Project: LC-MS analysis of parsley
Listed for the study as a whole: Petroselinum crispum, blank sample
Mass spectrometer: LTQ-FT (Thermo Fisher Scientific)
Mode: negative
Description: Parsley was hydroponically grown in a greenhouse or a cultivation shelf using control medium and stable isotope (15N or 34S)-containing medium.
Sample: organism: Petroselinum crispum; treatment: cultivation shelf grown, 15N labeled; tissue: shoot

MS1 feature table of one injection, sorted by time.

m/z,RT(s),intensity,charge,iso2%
647.3280,3906,1.1e5,1,6
809.2296,3911,3.0e4,1,9
559.2759,3918,2.6e4,1,-
775.2452,3921,3.8e4,1,9
644.2522,3923,6.5e4,-,-
661.2439,3923,3.8e4,1,8
859.2810,3974,3.9e4,1,13
693.3327,3981,5.2e4,1,7
883.4172,4030,2.1e4,1,14
613.3224,4168,2.2e4,1,-
923.3127,4203,2.8e4,1,17
923.3126,4275,7.7e4,1,16
711.3362,4298,6.7e4,1,28
738.3550,4298,4.8e4,1,7
1397.7358,4298,3.4e4,1,36
809.3815,4298,2.5e4,1,-
789.3530,4298,2.0e4,1,-
523.2498,4364,2.7e4,1,-
251.0711,4364,2.3e4,-,-
531.2693,4364,2.3e4,-,-
548.2715,4366,1.0e5,1,3
1017.5657,4368,1.1e5,1,18
521.2525,4368,8.8e4,-,-
522.2561,4374,2.2e4,-,-
251.0686,4376,3.6e4,-,-
531.2714,4376,2.6e4,1,-
675.3597,4381,3.3e4,1,-
507.2962,4383,2.9e4,1,-
964.8372,4385,2.3e4,-,-
962.2551,4385,2.1e4,-,-
612.6504,4385,2.0e4,-,-
854.1455,4387,3.7e4,1,-
843.1054,4387,2.4e4,-,-
562.9561,4387,2.2e4,-,-
1060.2191,4390,8.3e4,1,30
517.7197,4390,2.3e4,-,-
614.7452,4390,2.2e4,-,-
251.0685,4398,4.2e4,-,-
251.0713,4420,7.8e4,-,-
475.2594,4427,2.9e4,1,-
697.2278,4470,5.5e4,1,10
475.2593,4498,7.8e4,1,2
905.3023,4504,2.2e4,1,-
643.2335,4506,2.2e4,1,-
309.2069,4509,2.4e4,1,-
641.3541,4529,2.1e4,-,-
677.3749,4551,1.0e5,1,7
713.3516,4551,2.1e4,1,30
713.2590,4579,9.4e4,1,11
563.3116,4610,6.5e4,1,4
723.3797,4640,1.1e5,1,7
523.2681,4643,2.2e4,1,30
647.3276,4668,2.8e4,1,6
955.5571,4711,3.7e4,1,15
311.2228,4728,3.9e4,1,-
689.3519,4738,7.1e4,1,31
716.3705,4738,4.2e4,1,6
1353.7686,4741,4.1e4,1,27
955.5575,4794,6.3e4,1,14
311.2227,4816,2.4e4,1,-
631.3849,4826,3.1e4,1,9
513.3069,4829,3.1e4,1,-
549.2837,4829,2.8e4,1,28
653.3748,4849,4.1e4,1,5
559.3119,4903,8.8e4,1,4
655.3690,4931,2.2e4,1,-
885.4768,4948,2.0e4,1,17
449.2543,4950,2.2e4,1,-
951.5730,4961,4.7e4,1,17
380.9765,4964,3.4e4,1,-
444.9726,4964,2.4e4,1,-
593.2728,4969,3.3e4,1,5
505.3066,4974,2.5e4,1,-
1085.6582,4974,2.3e4,1,17
535.3122,4988,3.0e4,1,4
293.2120,4995,3.3e4,1,-
521.2650,5038,5.1e4,1,2
741.4055,5045,1.1e5,1,8
1149.6865,5051,2.2e4,1,23
907.5580,5056,5.9e4,1,13
973.6053,5068,3.4e4,1,12
1085.6584,5082,8.1e4,1,20
505.3067,5082,4.8e4,1,-
564.3305,5087,2.5e4,-,-
875.4640,5118,3.3e4,1,12
841.4952,5126,5.5e4,1,15
875.4642,5165,2.9e4,1,13
485.2755,5170,5.3e4,1,3
479.2908,5207,3.1e4,1,-
295.2277,5259,5.6e4,1,-
713.4112,5343,2.0e4,1,9
823.3538,5354,8.0e4,1,11
869.3593,5354,6.3e4,1,12
705.3484,5359,2.6e4,1,10
537.3277,5390,5.5e4,1,5
753.4056,5431,9.2e4,1,9
869.4903,5476,3.7e4,1,15
915.4956,5478,6.5e4,1,14
685.3796,5481,8.0e4,1,8
430.9733,5481,7.5e4,1,-
